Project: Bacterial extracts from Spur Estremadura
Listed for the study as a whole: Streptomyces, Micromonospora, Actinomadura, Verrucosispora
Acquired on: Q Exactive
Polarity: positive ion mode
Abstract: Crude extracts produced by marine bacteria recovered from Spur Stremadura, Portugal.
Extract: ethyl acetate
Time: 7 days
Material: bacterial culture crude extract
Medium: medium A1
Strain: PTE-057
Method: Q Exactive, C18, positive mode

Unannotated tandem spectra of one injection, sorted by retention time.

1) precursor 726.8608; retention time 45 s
top (above 60% of base peak): [90.977, 272.944, 226.951]
high (25-60%): [158.964, 204.957]
mid (5-25%): [340.931, 408.919, 318.937]
low (below 5%): [386.927, 454.910]

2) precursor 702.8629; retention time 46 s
top (above 60% of base peak): [226.951]
high (25-60%): [158.964, 90.977]
mid (5-25%): [362.926, 430.912]
low (below 5%): [294.938]

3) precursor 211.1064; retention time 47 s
top (above 60% of base peak): [152.071]
high (25-60%): [211.105]
mid (5-25%): [134.060, 140.071, 147.025]
low (below 5%): [151.087, 139.098, 152.032, 124.037, 169.097]

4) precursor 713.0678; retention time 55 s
top (above 60% of base peak): [285.047, 179.041, 177.044]
high (25-60%): [287.044, 338.050, 340.048, 283.050]
mid (5-25%): [181.038, 88.064, 336.053]

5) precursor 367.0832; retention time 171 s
top (above 60% of base peak): [344.067, 326.056]
high (25-60%): [282.030]
mid (5-25%): [312.039, 227.983, 283.001, 267.007, 298.062, 306.730, 286.024]

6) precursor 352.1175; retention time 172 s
top (above 60% of base peak): [220.119]
high (25-60%): [329.102, 301.107, 136.062]
mid (5-25%): [311.091, 283.096, 84.960, 306.811, 202.108, 319.118]

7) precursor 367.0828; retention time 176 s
top (above 60% of base peak): [344.066, 326.056]
high (25-60%): [282.030]
mid (5-25%): [312.040, 227.983, 283.002, 267.006, 286.024, 298.061, 300.040]

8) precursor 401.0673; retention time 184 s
top (above 60% of base peak): [378.051, 314.034, 360.040]
high (25-60%): [316.014, 332.044, 318.030]
mid (5-25%): [286.040, 306.795, 306.831, 304.050]

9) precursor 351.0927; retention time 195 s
top (above 60% of base peak): [90.977, 283.105]
high (25-60%): [305.087]
mid (5-25%): [306.813, 201.980]
low (below 5%): [173.985, 306.780, 306.843, 122.071, 304.854]

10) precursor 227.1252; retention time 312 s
top (above 60% of base peak): [227.125]
high (25-60%): [90.977]
mid (5-25%): [209.154]
low (below 5%): [158.964, 86.097, 161.969, 117.980, 86.061, 162.973]

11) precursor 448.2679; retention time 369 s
top (above 60% of base peak): [238.107]
high (25-60%): [196.097, 430.257]
mid (5-25%): [221.105, 206.081, 448.269, 182.081, 346.201]
low (below 5%): [236.128, 334.164]

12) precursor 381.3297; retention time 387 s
top (above 60% of base peak): [381.330]
mid (5-25%): [145.043, 129.048, 363.320]
low (below 5%): [365.298, 347.286, 131.027, 147.022, 113.017]

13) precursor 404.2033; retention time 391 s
top (above 60% of base peak): [208.097, 183.089, 335.153]
high (25-60%): [168.065, 182.081, 149.060]
mid (5-25%): [223.120, 331.215, 236.127, 306.794]

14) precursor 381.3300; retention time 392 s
top (above 60% of base peak): [381.329]
mid (5-25%): [145.043, 129.048, 363.319]
low (below 5%): [365.299, 347.288, 131.027, 323.161, 147.022, 113.017]

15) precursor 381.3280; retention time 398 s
top (above 60% of base peak): [381.329]
mid (5-25%): [145.043, 129.048, 363.318]
low (below 5%): [365.299, 347.287, 340.357, 201.258, 297.716, 147.022]

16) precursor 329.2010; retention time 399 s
top (above 60% of base peak): [98.985, 224.084]
high (25-60%): [148.112]
mid (5-25%): [174.992, 284.142, 212.084, 176.989, 264.872]
low (below 5%): [226.894, 90.011]

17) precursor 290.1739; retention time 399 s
top (above 60% of base peak): [290.175]
high (25-60%): [182.081]
mid (5-25%): [149.851, 122.938]

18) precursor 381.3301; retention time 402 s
top (above 60% of base peak): [381.329]
mid (5-25%): [145.043, 129.048, 363.319, 340.358]
low (below 5%): [302.219, 365.298, 347.288, 113.017, 371.133]

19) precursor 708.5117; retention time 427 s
top (above 60% of base peak): [495.266]
high (25-60%): [551.329, 439.203, 607.391, 663.453]
mid (5-25%): [383.141, 327.077]
low (below 5%): [607.296, 383.097]

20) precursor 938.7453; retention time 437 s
top (above 60% of base peak): [149.023]
high (25-60%): [167.034]
mid (5-25%): [85.102, 307.190]
low (below 5%): [141.164, 447.346]

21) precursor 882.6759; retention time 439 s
top (above 60% of base peak): [149.023]
mid (5-25%): [167.034, 85.102]
low (below 5%): [307.190, 127.148, 447.345, 306.716]

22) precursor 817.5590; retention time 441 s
top (above 60% of base peak): [469.329]
high (25-60%): [371.219]
mid (5-25%): [329.172]
low (below 5%): [189.016, 171.005]

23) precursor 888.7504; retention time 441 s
top (above 60% of base peak): [149.023]
high (25-60%): [85.102, 155.070]
mid (5-25%): [167.034, 441.298, 470.332, 469.328, 442.300, 281.211]
low (below 5%): [127.148]

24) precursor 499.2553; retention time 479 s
top (above 60% of base peak): [80.949, 441.298]
mid (5-25%): [90.977, 226.952, 158.965, 82.946, 306.730, 306.703, 306.759, 439.283]

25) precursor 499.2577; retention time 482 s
top (above 60% of base peak): [80.948, 441.297]
mid (5-25%): [90.977, 226.952, 158.964, 439.281, 82.945]
low (below 5%): [315.155, 83.061, 458.221]

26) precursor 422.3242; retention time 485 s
top (above 60% of base peak): [149.023, 85.102, 150.027, 151.028]
high (25-60%): [86.105, 152.031]
mid (5-25%): [87.108, 168.037, 169.039]
low (below 5%): [167.034]

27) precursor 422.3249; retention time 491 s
top (above 60% of base peak): [150.027, 151.028, 85.102, 149.023]
high (25-60%): [86.105, 152.031]
mid (5-25%): [87.108, 169.039, 128.152, 168.037]

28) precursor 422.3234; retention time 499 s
top (above 60% of base peak): [150.027, 151.028, 149.023, 85.102]
high (25-60%): [86.105, 152.031]
mid (5-25%): [87.108]
low (below 5%): [169.039, 127.148, 128.152]

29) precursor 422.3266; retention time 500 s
top (above 60% of base peak): [150.027, 151.028, 149.023, 85.102]
high (25-60%): [86.105, 152.031]
mid (5-25%): [87.108]
low (below 5%): [168.037, 128.152, 169.039]

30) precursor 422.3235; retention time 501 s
top (above 60% of base peak): [150.027, 151.028, 149.023, 85.102]
high (25-60%): [86.105, 152.031]
mid (5-25%): [87.108]
low (below 5%): [169.039, 127.148, 168.037]

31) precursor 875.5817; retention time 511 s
top (above 60% of base peak): [457.268]
high (25-60%): [456.318, 442.302, 441.299, 455.315]
mid (5-25%): [443.305, 457.320, 306.712, 306.740, 403.908]

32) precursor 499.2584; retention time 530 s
top (above 60% of base peak): [80.948, 441.298]
mid (5-25%): [226.952, 90.977, 158.964, 306.692, 306.721]
low (below 5%): [114.899, 189.955]

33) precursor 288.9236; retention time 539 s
top (above 60% of base peak): [90.977]
high (25-60%): [220.935]
mid (5-25%): [242.909, 224.899, 237.908, 84.960, 214.916, 124.087, 196.905]
low (below 5%): [166.098]

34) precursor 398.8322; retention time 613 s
top (above 60% of base peak): [90.977]
mid (5-25%): [306.730, 306.767]
low (below 5%): [330.843, 334.886, 306.679, 256.251]
